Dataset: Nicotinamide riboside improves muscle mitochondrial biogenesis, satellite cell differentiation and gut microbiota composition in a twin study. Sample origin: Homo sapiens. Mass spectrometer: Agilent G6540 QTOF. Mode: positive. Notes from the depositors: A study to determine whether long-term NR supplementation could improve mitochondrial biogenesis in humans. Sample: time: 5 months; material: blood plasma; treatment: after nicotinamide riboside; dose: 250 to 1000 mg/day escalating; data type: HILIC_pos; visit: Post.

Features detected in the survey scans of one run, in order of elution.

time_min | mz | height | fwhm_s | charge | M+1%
11.79 | 199.180 | 6.3e2 | 13 | - | -
11.79 | 542.429 | 6.1e2 | 8 | - | -
11.79 | 92.933 | 5.5e2 | 12 | - | -
11.79 | 235.132 | 4.6e2 | 11 | - | -
11.79 | 272.221 | 3.8e2 | 4 | - | -
11.80 | 266.222 | 1.1e3 | 10 | - | -
11.80 | 349.294 | 4.3e2 | 6 | - | -
11.80 | 708.514 | 4.2e2 | 10 | - | -
11.80 | 700.623 | 4.0e2 | 5 | - | -
11.80 | 144.139 | 3.9e2 | 9 | - | -
11.81 | 196.154 | 4.3e2 | 4 | - | -
11.81 | 318.315 | 4.2e2 | 20 | - | -
11.81 | 234.101 | 4.1e2 | 5 | - | -
11.82 | 134.096 | 6.2e2 | 15 | - | -
11.82 | 209.161 | 5.9e2 | 4 | - | -
11.82 | 196.125 | 3.9e2 | 4 | - | -
11.82 | 74.096 | 3.7e2 | 12 | - | -
11.83 | 378.324 | 1.0e3 | 10 | - | -
11.83 | 138.102 | 7.3e2 | 12 | - | -
11.83 | 288.256 | 5.1e2 | 7 | - | -
11.83 | 383.398 | 4.9e2 | 16 | - | -
11.83 | 149.022 | 4.4e2 | 4 | - | -
11.83 | 396.359 | 4.0e2 | 4 | - | -
11.84 | 167.154 | 6.0e2 | 5 | - | -
11.84 | 313.331 | 4.9e2 | 11 | - | -
11.84 | 256.227 | 4.1e2 | 7 | - | -
11.85 | 213.143 | 8.1e2 | 21 | - | -
11.85 | 224.128 | 6.3e2 | 16 | - | -
11.85 | 155.118 | 6.2e2 | 5 | - | -
11.85 | 508.544 | 5.0e2 | 23 | - | -
11.85 | 379.325 | 5.0e2 | 5 | - | -
11.86 | 688.520 | 6.5e2 | 20 | - | -
11.86 | 547.398 | 6.4e2 | 38 | - | -
11.86 | 422.348 | 6.1e2 | 31 | - | -
11.86 | 251.157 | 5.6e2 | 14 | - | -
11.86 | 300.204 | 4.8e2 | 4 | - | -
11.86 | 223.985 | 4.6e2 | 3 | - | -
11.86 | 746.563 | 4.5e2 | 6 | - | -
11.88 | 227.170 | 1.5e3 | 6 | - | -
11.88 | 283.175 | 6.9e2 | 16 | - | -
11.88 | 123.054 | 6.6e2 | 11 | - | -
11.88 | 498.406 | 6.0e2 | 10 | - | -
11.88 | 440.386 | 5.7e2 | 6 | - | -
11.88 | 392.290 | 5.1e2 | 6 | - | -
11.88 | 182.984 | 5.0e2 | 15 | - | -
11.88 | 210.160 | 5.0e2 | 4 | - | -
11.89 | 240.197 | 5.1e2 | 4 | - | -
11.89 | 746.556 | 3.8e2 | 7 | - | -
11.90 | 225.120 | 5.7e2 | 3 | - | -
11.90 | 298.049 | 5.2e2 | 7 | - | -
11.90 | 127.050 | 4.6e2 | 10 | - | -
11.90 | 520.334 | 4.0e2 | 6 | - | -
11.91 | 354.334 | 7.4e2 | 16 | - | -
11.91 | 665.459 | 5.9e2 | 10 | - | -
11.91 | 344.226 | 5.5e2 | 9 | - | -
11.91 | 392.343 | 5.1e2 | 7 | - | -
11.91 | 372.350 | 5.0e2 | 7 | - | -
11.91 | 708.504 | 4.3e2 | 18 | - | -
11.91 | 408.329 | 4.0e2 | 5 | - | -
11.92 | 235.136 | 5.6e2 | 6 | - | -
11.92 | 163.131 | 4.6e2 | 6 | - | -
11.92 | 228.231 | 4.0e2 | 6 | - | -
11.92 | 240.085 | 3.9e2 | 4 | - | -
11.93 | 200.164 | 5.8e2 | 27 | - | -
11.94 | 378.324 | 9.7e2 | 4 | - | -
11.94 | 262.252 | 7.3e2 | 10 | - | -
11.94 | 279.159 | 7.1e2 | 26 | - | -
11.94 | 462.323 | 5.6e2 | 6 | - | -
11.94 | 396.357 | 5.4e2 | 10 | - | -
11.94 | 153.103 | 5.0e2 | 13 | - | -
11.94 | 150.076 | 4.9e2 | 11 | - | -
11.94 | 680.511 | 3.9e2 | 4 | - | -
11.94 | 127.086 | 3.9e2 | 4 | - | -
11.94 | 149.023 | 3.8e2 | 5 | - | -
11.95 | 171.149 | 7.9e2 | 17 | - | -
11.95 | 289.293 | 7.3e2 | 6 | - | -
11.95 | 391.339 | 6.6e2 | 6 | - | -
11.95 | 133.076 | 6.6e2 | 18 | - | -
11.95 | 107.070 | 5.4e2 | 12 | - | -
11.95 | 185.164 | 4.3e2 | 6 | - | -
11.95 | 466.373 | 3.8e2 | 13 | - | -
11.95 | 349.295 | 3.8e2 | 2 | - | -
11.95 | 252.202 | 3.8e2 | 4 | - | -
11.95 | 340.282 | 3.7e2 | 7 | - | -
11.95 | 272.224 | 3.7e2 | 4 | - | -
11.96 | 237.234 | 7.2e2 | 15 | - | -
11.96 | 224.129 | 6.5e2 | 9 | - | -
11.96 | 198.159 | 5.4e2 | 8 | - | -
11.96 | 255.208 | 5.3e2 | 13 | - | -
11.97 | 170.127 | 5.6e2 | 4 | - | -
11.97 | 126.110 | 5.4e2 | 14 | - | -
11.97 | 260.163 | 4.1e2 | 6 | - | -
11.97 | 211.090 | 3.9e2 | 10 | - | -
11.98 | 312.158 | 6.2e2 | 9 | - | -
11.98 | 294.251 | 5.6e2 | 13 | - | -
11.98 | 110.060 | 5.2e2 | 12 | - | -
11.98 | 258.207 | 5.0e2 | 8 | - | -
11.98 | 280.190 | 4.5e2 | 4 | - | -
11.98 | 563.467 | 4.4e2 | 4 | - | -
11.99 | 193.142 | 7.3e2 | 23 | - | -
